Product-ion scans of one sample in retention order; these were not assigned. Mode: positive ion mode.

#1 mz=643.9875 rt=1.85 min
[417.927, 1.000],
[410.877, 0.917],
[602.022, 0.889],
[641.000, 0.889],
[253.012, 0.861],
[402.319, 0.805],
[140.067, 0.722],
[601.872, 0.694],
[356.973, 0.666],
[556.753, 0.666],
[225.026, 0.639],
[264.932, 0.583],
[313.365, 0.555],
[397.013, 0.555],
[501.990, 0.555],
[445.718, 0.500],
[318.858, 0.472],
[322.873, 0.472]

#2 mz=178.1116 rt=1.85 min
[119.050, 1.000],
[172.952, 0.943],
[91.054, 0.887],
[152.014, 0.623],
[166.943, 0.471]

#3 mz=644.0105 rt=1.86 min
[644.020, 1.000],
[173.089, 0.121],
[602.010, 0.111],
[570.881, 0.105],
[387.238, 0.089],
[641.016, 0.086],
[339.058, 0.083],
[575.765, 0.083],
[541.979, 0.079],
[508.971, 0.070],
[464.002, 0.067],
[254.016, 0.063],
[339.215, 0.060],
[576.939, 0.060],
[619.112, 0.060],
[584.991, 0.057],
[400.761, 0.054],
[435.974, 0.051],
[641.489, 0.051]

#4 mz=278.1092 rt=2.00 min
[276.114, 1.000],
[218.111, 0.173],
[219.108, 0.148],
[191.085, 0.126],
[275.122, 0.126],
[161.027, 0.116],
[183.919, 0.112],
[251.078, 0.112],
[107.085, 0.101],
[231.910, 0.087],
[229.098, 0.083],
[254.956, 0.083],
[233.068, 0.076],
[185.938, 0.065]

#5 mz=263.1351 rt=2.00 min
[261.130, 1.000],
[263.134, 0.447],
[260.960, 0.059],
[198.914, 0.046],
[91.913, 0.042]

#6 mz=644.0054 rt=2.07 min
[644.004, 1.000],
[572.778, 0.106],
[622.034, 0.099],
[530.719, 0.096],
[541.506, 0.096],
[85.103, 0.090],
[267.056, 0.084],
[202.998, 0.081],
[319.191, 0.081],
[265.063, 0.075],
[414.957, 0.075],
[291.951, 0.065],
[459.006, 0.065],
[600.054, 0.065],
[602.020, 0.065],
[374.883, 0.059],
[452.810, 0.056],
[550.920, 0.056],
[148.036, 0.053],
[393.984, 0.053],
[224.139, 0.050],
[583.226, 0.050]

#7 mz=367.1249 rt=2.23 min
[321.124, 1.000],
[207.050, 0.112],
[204.065, 0.106],
[251.083, 0.101],
[317.852, 0.095],
[333.180, 0.095],
[320.165, 0.093],
[348.178, 0.093],
[322.134, 0.084],
[163.028, 0.076],
[180.106, 0.071],
[252.022, 0.071],
[357.435, 0.071],
[276.922, 0.065],
[361.225, 0.065],
[178.931, 0.063],
[294.930, 0.063],
[277.098, 0.060],
[145.019, 0.055],
[208.054, 0.055],
[309.236, 0.052],
[321.089, 0.052]

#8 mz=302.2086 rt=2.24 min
[283.175, 1.000],
[89.059, 0.466],
[133.086, 0.302],
[284.178, 0.214],
[177.112, 0.131],
[239.145, 0.045],
[90.063, 0.030],
[285.175, 0.027],
[178.112, 0.025],
[195.124, 0.021]

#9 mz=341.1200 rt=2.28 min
[341.116, 1.000],
[279.144, 0.113],
[139.094, 0.110],
[283.176, 0.101],
[239.086, 0.098],
[276.047, 0.095],
[301.128, 0.089],
[284.151, 0.080],
[331.212, 0.080],
[339.042, 0.080],
[274.125, 0.076],
[260.910, 0.073],
[312.973, 0.058],
[331.021, 0.058],
[89.061, 0.055],
[273.136, 0.055],
[336.963, 0.055],
[176.073, 0.052]

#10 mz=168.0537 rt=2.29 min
[168.056, 1.000],
[126.042, 0.236],
[139.054, 0.163],
[146.050, 0.102],
[133.032, 0.085],
[149.097, 0.082],
[102.970, 0.076],
[126.951, 0.076],
[115.003, 0.073],
[143.998, 0.064],
[163.028, 0.055],
[116.965, 0.050]

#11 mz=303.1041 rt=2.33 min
[303.101, 1.000],
[94.947, 0.127],
[158.115, 0.105],
[285.175, 0.105],
[245.032, 0.102],
[89.063, 0.092],
[187.037, 0.089],
[245.066, 0.089],
[299.066, 0.080],
[236.099, 0.076],
[163.112, 0.070],
[216.996, 0.070],
[236.832, 0.067],
[300.934, 0.067],
[279.058, 0.064],
[261.036, 0.057],
[234.983, 0.054]

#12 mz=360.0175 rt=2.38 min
[323.174, 1.000],
[191.091, 0.869],
[103.038, 0.846],
[341.178, 0.677],
[235.118, 0.592],
[319.133, 0.431],
[89.062, 0.400],
[324.173, 0.377],
[358.210, 0.285],
[151.094, 0.254],
[86.089, 0.238],
[147.062, 0.238],
[227.059, 0.238],
[187.981, 0.231],
[279.150, 0.231],
[235.090, 0.200],
[237.091, 0.200],
[269.167, 0.200],
[307.173, 0.200],
[342.230, 0.200],
[215.132, 0.177],
[232.881, 0.169]

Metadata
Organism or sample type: Homo sapiens
Mass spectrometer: maXis
Study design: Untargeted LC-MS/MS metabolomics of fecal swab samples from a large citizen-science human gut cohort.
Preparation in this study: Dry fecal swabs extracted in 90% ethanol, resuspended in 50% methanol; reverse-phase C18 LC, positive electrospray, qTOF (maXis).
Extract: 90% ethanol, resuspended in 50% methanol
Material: feces
Clinical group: unhealthy (not otherwise specified)
Title: AmericanGut3K dataset
Repository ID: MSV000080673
